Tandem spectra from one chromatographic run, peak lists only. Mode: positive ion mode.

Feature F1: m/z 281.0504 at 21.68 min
Ion m/z        INTENSITY (%)
=============================
281.054        100
151.026        73
248.985        28
158.994        17
150.028        16
81.076         12
65.038         7
190.987        6
149.018        5

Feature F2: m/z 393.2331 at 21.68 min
Ion m/z        INTENSITY (%)
=============================
149.020        100
228.157        62
86.098         38
151.030        38
200.154        22
197.085        14

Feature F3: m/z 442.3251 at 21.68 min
Ion m/z        INTENSITY (%)
=============================
442.331        100
70.071         10

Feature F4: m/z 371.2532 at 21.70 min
Ion m/z        INTENSITY (%)
=============================
266.998        100
250.967        44
355.070        35
335.190        32
73.049         28
281.051        18
353.196        11
86.098         10
160.132        8
248.992        8
317.176        7
265.015        7
222.939        6
206.996        6
207.033        6
178.964        6
133.015        5
184.134        5
129.053        5
209.077        5
248.976        5
209.089        4

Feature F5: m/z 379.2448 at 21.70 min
Ion m/z        INTENSITY (%)
=============================
379.248        100
280.235        21
362.271        8
361.240        8
344.249        6
280.249        5
149.026        5
93.069         5
181.100        4
209.095        2
72.084         1

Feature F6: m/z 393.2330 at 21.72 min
Ion m/z        INTENSITY (%)
=============================
86.094         100
149.026        93
183.120        43
107.080        25
151.030        20

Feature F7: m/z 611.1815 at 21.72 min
Ion m/z        INTENSITY (%)
=============================
355.067        100
611.183        85
356.072        73
267.001        59
221.074        24
73.046         23
282.053        22
281.043        22
416.038        22
267.999        17
401.989        16
147.062        14
222.072        12
400.972        11
400.995        11
148.073        6
265.009        4

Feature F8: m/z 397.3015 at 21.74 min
Ion m/z        INTENSITY (%)
=============================
323.198        100
379.301        37
241.101        30
379.289        28
359.223        28
339.202        27
377.229        19
362.255        18
341.217        13
130.080        11
55.024         4

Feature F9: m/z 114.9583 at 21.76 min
Ion m/z        INTENSITY (%)
=============================
72.939         100
59.051         44
55.938         38
55.057         33
73.938         31
73.049         26
56.968         23
55.061         16
69.033         14
67.057         12
74.045         10
63.025         9
71.936         7
69.071         6
79.058         5
73.928         5
73.933         5
71.087         5

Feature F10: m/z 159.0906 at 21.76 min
Ion m/z        INTENSITY (%)
=============================
72.939         100
55.937         55
71.931         27
89.941         9
117.934        9
56.945         8
128.953        5
116.928        4
90.949         4
57.937         3
72.045         3
113.965        3

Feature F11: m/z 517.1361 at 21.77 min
Ion m/z        INTENSITY (%)
=============================
471.139        100
371.207        20
421.120        13
286.095        9
499.281        9
453.106        9
423.142        9
407.107        8
405.110        8
395.089        8
70.068         7
272.983        7
371.223        7
223.118        6
211.071        6
453.140        6
471.101        3

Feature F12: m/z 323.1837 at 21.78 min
Ion m/z        INTENSITY (%)
=============================
323.182        100
251.120        26
262.977        15
111.076        5

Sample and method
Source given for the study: vinegar
Instrument: Agilent 5977B,  TripleTOF5600
Sample: material: commercial vinegar
Project: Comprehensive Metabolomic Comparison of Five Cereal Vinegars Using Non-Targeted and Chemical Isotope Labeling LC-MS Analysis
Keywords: GC-MS, LC-MS
